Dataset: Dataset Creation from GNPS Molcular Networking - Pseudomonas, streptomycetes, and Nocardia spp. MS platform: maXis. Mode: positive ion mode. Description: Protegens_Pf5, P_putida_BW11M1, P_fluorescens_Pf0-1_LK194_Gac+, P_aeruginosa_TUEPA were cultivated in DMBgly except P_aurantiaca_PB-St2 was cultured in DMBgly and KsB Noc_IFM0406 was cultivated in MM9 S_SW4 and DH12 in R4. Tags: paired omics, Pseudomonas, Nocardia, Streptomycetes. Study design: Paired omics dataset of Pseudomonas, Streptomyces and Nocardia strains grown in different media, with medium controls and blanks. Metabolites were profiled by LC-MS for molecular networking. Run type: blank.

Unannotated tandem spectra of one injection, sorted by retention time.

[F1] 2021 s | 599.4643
- 101.072:3.0
- 211.086:9.7
- 229.199:2.8
- 262.964:2.8
- 361.183:4.4
- 383.260:14.5
- 429.154:3.6
- 431.153:4.4
- 432.233:7.5
- 433.243:56.4
- 434.245:14.7
- 435.238:5.9
- 483.381:7.2
- 529.372:3.2
- 567.441:3.0
- 569.454:4.1
- 597.340:3.4
- 599.466:100.0

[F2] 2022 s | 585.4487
- 71.086:3.6
- 88.076:2.2
- 101.071:4.7
- 221.027:3.6
- 228.197:3.1
- 280.301:2.6
- 307.264:2.6
- 366.371:4.1
- 389.217:7.1
- 389.252:3.2
- 391.206:1.8
- 419.226:8.3
- 421.189:2.5
- 519.432:2.5
- 529.387:4.2
- 583.493:10.1
- 583.620:3.8
- 585.450:100.0

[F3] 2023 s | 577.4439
- 71.086:12.4
- 101.071:14.5
- 183.175:14.6
- 191.106:20.3
- 209.117:27.7
- 219.102:76.4
- 220.104:14.5
- 229.199:26.0
- 237.112:31.5
- 251.128:60.7
- 284.241:15.8
- 355.285:100.0
- 356.289:24.5
- 377.266:51.9
- 406.214:13.4
- 439.379:45.8
- 461.360:25.5
- 577.445:63.7

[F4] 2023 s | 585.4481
- 101.072:4.1
- 221.030:3.2
- 280.301:2.4
- 307.260:1.6
- 333.168:2.4
- 366.372:3.0
- 369.246:2.3
- 389.217:5.1
- 390.224:1.7
- 419.228:2.5
- 420.231:1.6
- 519.443:2.2
- 529.387:5.8
- 530.396:2.4
- 582.619:1.4
- 583.434:2.1
- 583.490:12.6
- 585.450:100.0

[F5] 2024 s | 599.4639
- 211.087:5.1
- 229.198:2.2
- 260.967:3.2
- 262.965:2.1
- 361.185:2.9
- 383.259:5.1
- 429.156:3.3
- 430.158:2.6
- 431.153:3.9
- 432.232:4.4
- 433.243:31.7
- 434.245:7.9
- 457.329:2.6
- 483.382:4.8
- 531.366:2.6
- 569.456:1.9
- 597.342:5.7
- 599.465:100.0

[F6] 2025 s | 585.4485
- 101.071:1.6
- 221.027:3.0
- 228.197:1.6
- 280.302:1.7
- 283.263:1.6
- 361.184:1.4
- 366.372:2.3
- 367.377:1.5
- 389.216:5.0
- 419.225:2.7
- 519.441:3.3
- 529.387:5.0
- 530.395:2.4
- 582.601:1.8
- 582.618:2.6
- 583.434:1.6
- 583.490:12.7
- 585.450:100.0

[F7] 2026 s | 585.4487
- 59.050:1.2
- 101.071:1.6
- 221.029:1.5
- 272.223:2.6
- 280.298:1.5
- 366.375:2.8
- 367.377:1.7
- 389.218:4.5
- 389.251:2.0
- 419.228:3.4
- 496.508:1.3
- 519.440:1.6
- 529.387:5.8
- 530.394:2.7
- 583.437:2.4
- 583.492:11.1
- 583.626:1.3
- 585.450:100.0

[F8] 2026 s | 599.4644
- 101.071:3.2
- 211.088:3.3
- 229.199:2.0
- 260.968:3.9
- 361.184:3.1
- 383.261:4.6
- 429.156:7.4
- 430.157:3.7
- 431.154:7.7
- 432.231:2.5
- 433.241:22.4
- 434.247:6.7
- 435.240:3.1
- 483.381:6.9
- 499.377:2.2
- 569.455:4.6
- 597.344:6.0
- 599.465:100.0

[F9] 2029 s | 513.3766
- 59.060:2.9
- 90.976:4.0
- 101.071:6.8
- 191.106:3.5
- 229.201:2.1
- 263.204:2.0
- 327.177:4.2
- 344.182:6.2
- 345.190:100.0
- 346.193:12.9
- 347.183:10.7
- 348.191:3.7
- 398.430:2.9
- 471.363:5.6
- 473.381:5.1
- 475.392:2.0
- 511.400:6.3
- 513.379:10.2

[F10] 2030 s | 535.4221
- 61.010:72.0
- 71.085:42.0
- 85.101:26.7
- 99.116:12.4
- 101.071:30.2
- 214.891:47.0
- 216.886:10.2
- 229.199:100.0
- 230.205:12.0
- 270.973:12.6
- 406.350:10.7
- 422.378:12.1
- 460.359:11.3
- 495.272:17.4
- 495.360:11.4
- 497.379:11.9
- 533.383:11.1
- 533.458:21.2

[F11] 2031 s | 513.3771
- 89.059:2.0
- 101.071:14.1
- 162.998:1.9
- 211.087:2.6
- 313.218:1.9
- 327.182:3.4
- 344.183:4.7
- 345.190:100.0
- 346.192:13.7
- 347.187:9.9
- 392.330:2.6
- 443.309:2.0
- 469.345:3.2
- 471.366:6.0
- 473.381:6.8
- 475.397:2.2
- 476.398:2.0
- 513.383:10.2

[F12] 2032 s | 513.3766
- 90.976:1.5
- 101.071:14.4
- 111.044:1.4
- 211.087:1.8
- 344.182:6.5
- 345.190:100.0
- 346.193:21.5
- 347.187:8.2
- 387.367:1.5
- 470.351:3.5
- 471.363:2.2
- 473.382:2.8
- 474.376:2.3
- 475.396:3.5
- 476.399:1.4
- 511.397:2.4
- 511.505:2.0
- 513.376:12.2

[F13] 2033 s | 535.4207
- 61.011:100.0
- 71.085:56.0
- 85.101:48.9
- 99.117:18.0
- 101.070:15.1
- 113.133:15.1
- 214.890:60.4
- 229.199:98.4
- 230.203:22.7
- 231.194:8.2
- 299.063:8.9
- 364.181:8.4
- 404.316:10.6
- 497.380:8.1
- 532.393:9.0
- 533.386:10.0
- 533.455:13.0
- 533.476:8.4

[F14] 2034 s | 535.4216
- 57.069:5.8
- 61.011:86.5
- 71.085:62.0
- 85.101:39.5
- 90.976:6.0
- 99.117:18.0
- 101.071:14.7
- 113.133:14.9
- 194.992:9.2
- 214.891:30.9
- 216.884:6.1
- 229.199:100.0
- 230.203:12.9
- 270.242:5.2
- 371.226:5.2
- 495.305:8.5
- 533.378:9.1
- 533.453:9.1

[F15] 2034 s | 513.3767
- 83.086:1.5
- 101.071:10.0
- 133.085:1.9
- 191.106:1.8
- 217.197:1.6
- 226.253:1.3
- 327.178:2.3
- 344.182:4.9
- 345.190:100.0
- 346.194:19.1
- 347.186:8.6
- 469.354:1.5
- 471.359:2.9
- 472.378:1.2
- 473.374:2.4
- 475.391:2.2
- 511.401:2.7
- 513.377:10.1

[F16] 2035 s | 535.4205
- 57.070:7.2
- 61.010:85.8
- 71.085:45.2
- 83.087:6.6
- 85.101:42.8
- 99.117:18.1
- 101.070:15.2
- 113.132:18.2
- 214.888:42.6
- 229.199:100.0
- 230.203:16.3
- 231.194:6.0
- 364.183:8.4
- 404.316:8.2
- 423.379:7.7
- 460.357:6.6
- 497.379:13.3
- 533.453:14.3

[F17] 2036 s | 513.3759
- 69.070:1.2
- 89.059:1.2
- 101.071:9.7
- 327.180:2.9
- 344.183:4.1
- 345.189:100.0
- 346.193:13.3
- 347.188:10.9
- 348.189:1.8
- 371.161:1.1
- 387.367:1.5
- 392.333:1.5
- 393.337:1.2
- 471.362:3.2
- 473.380:3.9
- 475.395:1.8
- 511.404:2.6
- 513.378:9.2

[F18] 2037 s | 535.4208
- 61.011:95.0
- 63.007:6.6
- 71.085:60.7
- 85.101:44.0
- 99.117:15.7
- 101.071:12.9
- 113.132:14.5
- 127.148:6.5
- 214.889:25.0
- 229.199:100.0
- 230.203:12.1
- 231.195:10.5
- 404.314:9.7
- 495.360:9.4
- 497.383:7.0
- 532.388:5.0
- 533.383:5.1
- 533.455:18.3

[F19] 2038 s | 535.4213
- 57.070:14.2
- 61.011:80.5
- 71.086:58.5
- 85.101:38.9
- 99.117:11.4
- 101.071:9.6
- 113.134:8.9
- 127.148:5.9
- 203.073:7.0
- 214.890:21.9
- 229.199:100.0
- 230.203:16.8
- 231.195:7.2
- 495.273:5.2
- 495.305:5.2
- 497.383:10.0
- 533.378:9.4
- 533.454:16.6

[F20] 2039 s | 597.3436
- 210.986:6.4
- 211.087:6.1
- 212.984:5.7
- 229.199:7.7
- 260.967:24.1
- 262.966:13.6
- 263.207:5.2
- 361.182:9.2
- 379.172:11.5
- 381.174:6.5
- 429.156:88.7
- 430.160:24.7
- 431.155:53.4
- 432.156:13.4
- 433.243:20.2
- 533.378:5.0
- 595.491:9.0
- 597.344:100.0

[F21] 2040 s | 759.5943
- 221.084:19.4
- 225.045:13.5
- 239.095:27.5
- 281.051:36.2
- 282.053:11.9
- 299.062:100.0
- 300.063:27.7
- 301.060:14.0
- 341.016:15.8
- 355.070:36.7
- 356.071:13.4
- 359.029:54.1
- 360.029:17.8
- 415.037:32.7
- 417.036:13.0
- 429.089:20.6
- 503.110:12.3
- 759.598:84.1

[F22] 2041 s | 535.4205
- 57.070:9.3
- 61.011:90.3
- 71.085:65.7
- 85.102:40.3
- 99.117:15.7
- 101.072:20.5
- 113.132:11.8
- 214.892:18.8
- 223.064:30.5
- 225.044:16.4
- 229.199:100.0
- 230.203:15.0
- 281.051:9.5
- 299.063:46.8
- 497.378:8.2
- 532.397:7.7
- 533.381:9.8
- 533.458:14.3

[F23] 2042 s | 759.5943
- 73.047:12.0
- 221.085:17.3
- 225.043:20.4
- 239.095:34.4
- 281.051:36.1
- 282.054:12.2
- 299.063:91.4
- 300.063:30.1
- 301.061:17.4
- 341.018:20.0
- 355.070:37.9
- 356.073:10.9
- 359.029:50.6
- 360.029:20.2
- 415.037:26.3
- 429.089:25.9
- 757.616:15.5
- 759.597:100.0

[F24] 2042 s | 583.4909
- 71.085:3.2
- 89.060:2.7
- 101.072:3.9
- 187.074:3.7
- 228.232:3.0
- 229.200:2.8
- 280.300:6.2
- 283.265:2.6
- 284.241:5.2
- 306.280:12.0
- 307.285:2.9
- 345.188:3.0
- 348.160:2.2
- 366.373:3.4
- 389.249:2.3
- 498.370:3.3
- 529.382:2.3
- 583.493:100.0

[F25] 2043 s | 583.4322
- 101.071:33.2
- 209.120:20.6
- 228.234:29.3
- 229.200:26.0
- 280.299:25.3
- 283.264:31.7
- 284.240:32.1
- 306.279:100.0
- 324.291:21.9
- 345.191:30.7
- 346.194:18.4
- 419.227:19.5
- 483.340:30.0
- 484.347:18.6
- 498.369:43.3
- 499.371:20.2
- 581.580:18.0
- 583.434:92.8

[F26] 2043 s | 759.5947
- 149.045:9.9
- 221.085:17.6
- 225.043:9.5
- 239.095:22.3
- 281.052:39.3
- 299.062:71.1
- 300.063:22.6
- 301.060:22.3
- 341.017:13.5
- 355.071:27.5
- 356.072:11.4
- 359.028:39.1
- 360.031:18.1
- 361.028:13.3
- 415.038:30.5
- 416.038:11.5
- 429.090:15.7
- 759.598:100.0

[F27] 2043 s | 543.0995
- 90.977:5.1
- 101.071:10.9
- 214.909:4.9
- 222.861:3.9
- 225.045:5.8
- 235.132:5.0
- 282.114:4.1
- 283.052:4.0
- 299.060:5.0
- 300.065:4.9
- 301.058:11.8
- 377.160:14.0
- 404.316:5.6
- 501.413:7.5
- 540.403:4.2
- 541.421:4.1
- 541.469:5.9
- 543.100:100.0

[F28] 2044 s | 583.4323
- 85.101:11.7
- 101.072:12.6
- 172.116:13.6
- 187.073:20.2
- 237.113:12.6
- 280.300:13.4
- 283.265:16.3
- 284.242:26.9
- 285.246:12.4
- 306.279:59.3
- 366.374:15.5
- 483.346:30.5
- 498.369:40.8
- 499.375:12.6
- 519.435:13.3
- 580.585:16.5
- 581.582:18.0
- 583.434:100.0

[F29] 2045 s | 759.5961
- 221.084:11.5
- 239.096:21.1
- 281.051:26.9
- 282.053:8.9
- 299.062:64.2
- 300.062:18.2
- 301.061:12.6
- 341.020:12.6
- 355.071:16.3
- 356.069:6.9
- 359.029:40.3
- 360.029:8.4
- 361.028:8.4
- 415.038:19.2
- 417.036:9.4
- 429.089:12.5
- 757.616:7.0
- 759.596:100.0

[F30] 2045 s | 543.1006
- 158.965:9.9
- 192.834:8.2
- 223.064:11.7
- 225.041:10.9
- 225.062:11.8
- 227.038:12.5
- 236.238:8.7
- 238.878:12.2
- 271.246:8.2
- 299.061:11.4
- 300.062:9.1
- 343.260:13.1
- 373.238:12.4
- 499.397:10.2
- 541.365:13.6
- 541.417:21.6
- 541.462:8.4
- 543.101:100.0
